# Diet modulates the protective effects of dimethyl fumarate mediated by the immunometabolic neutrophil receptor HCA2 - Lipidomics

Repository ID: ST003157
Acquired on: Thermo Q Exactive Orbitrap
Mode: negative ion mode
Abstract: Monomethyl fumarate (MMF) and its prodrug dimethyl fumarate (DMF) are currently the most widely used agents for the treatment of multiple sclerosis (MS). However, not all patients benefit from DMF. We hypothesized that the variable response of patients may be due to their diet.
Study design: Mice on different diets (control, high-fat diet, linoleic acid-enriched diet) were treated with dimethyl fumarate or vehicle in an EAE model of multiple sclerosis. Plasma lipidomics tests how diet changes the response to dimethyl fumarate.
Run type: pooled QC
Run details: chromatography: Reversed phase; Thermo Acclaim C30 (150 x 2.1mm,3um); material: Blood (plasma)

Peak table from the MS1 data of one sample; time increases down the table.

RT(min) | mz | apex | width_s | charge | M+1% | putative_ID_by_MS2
3.11 | 584.3558 | 2.7e6 | 15 | 1 | 26 |
3.11 | 1086.6809 | 1.4e6 | 23 | - | - |
3.11 | 2052.3345 | 1.0e6 | 12 | 1 | 174 |
3.18 | 1557.0087 | 3.5e6 | 15 | 1 | 82 |
3.18 | 608.3171 | 2.6e6 | 26 | 1 | 34 |
3.18 | 947.6109 | 1.5e6 | 15 | - | - |
3.18 | 616.3614 | 1.2e6 | 19 | - | - | LPC 22:4, C30H54NO7P [M+HCOO]-
3.23 | 1061.6775 | 1.6e7 | 19 | 1 | 58 |
3.23 | 452.2775 | 8.4e6 | 13 | 1 | 29 | LPE 16:0, C21H44NO7P [M-H]-
3.23 | 510.2824 | 4.6e6 | 16 | 1 | 22 |
3.23 | 1068.7215 | 2.7e6 | 19 | 1 | 54 |
3.23 | 1129.6646 | 1.3e6 | 19 | 1 | 76 |
3.23 | 2078.3435 | 1.1e6 | 21 | - | - |
3.23 | 1111.6898 | 1.0e6 | 15 | - | - |
3.28 | 566.3454 | 1.6e8 | 12 | 1 | 31 |
3.28 | 506.3241 | 8.1e7 | 12 | 1 | 29 |
3.28 | 1087.6929 | 1.8e7 | 12 | 1 | 63 |
3.28 | 573.3893 | 1.7e7 | 16 | 1 | 30 |
3.28 | 513.3679 | 1.1e7 | 12 | 1 | 24 |
3.28 | 281.2479 | 5.9e6 | 15 | 1 | 23 |
3.28 | 1094.7364 | 4.3e6 | 12 | 1 | 67 |
3.28 | 1609.0385 | 2.8e6 | 9 | - | - |
3.28 | 1583.0229 | 2.8e6 | 13 | 1 | 92 |
3.28 | 610.3715 | 1.3e6 | 12 | 1 | 42 |
3.28 | 580.3608 | 1.3e6 | 12 | 1 | 34 |
3.28 | 973.6243 | 1.2e6 | 12 | 1 | 54 |
3.28 | 1611.0443 | 1.1e6 | 9 | - | - |
3.28 | 572.3832 | 1.0e6 | 22 | - | - |
3.28 | 1651.0123 | 9.2e5 | 9 | - | - |
3.34 | 1155.6799 | 2.2e6 | 12 | 1 | 63 |
3.34 | 634.3331 | 2.0e6 | 18 | 1 | 28 |
3.34 | 1006.6848 | 1.3e6 | 9 | - | - |
3.34 | 473.2818 | 9.8e5 | 12 | - | - |
3.38 | 478.2930 | 5.9e6 | 12 | 1 | 27 | LPE 18:1, C23H46NO7P [M-H]-
3.38 | 485.3369 | 5.3e6 | 15 | 1 | 22 |
3.38 | 536.2986 | 2.9e6 | 14 | 1 | 29 |
3.38 | 543.3407 | 2.6e6 | 27 | 1 | 31 |
3.38 | 999.6401 | 9.5e5 | 12 | - | - |
3.48 | 592.3615 | 3.3e6 | 14 | 1 | 30 | LPC 20:2, C28H54NO7P [M+HCOO]-
3.48 | 532.3403 | 2.2e6 | 14 | 1 | 30 |
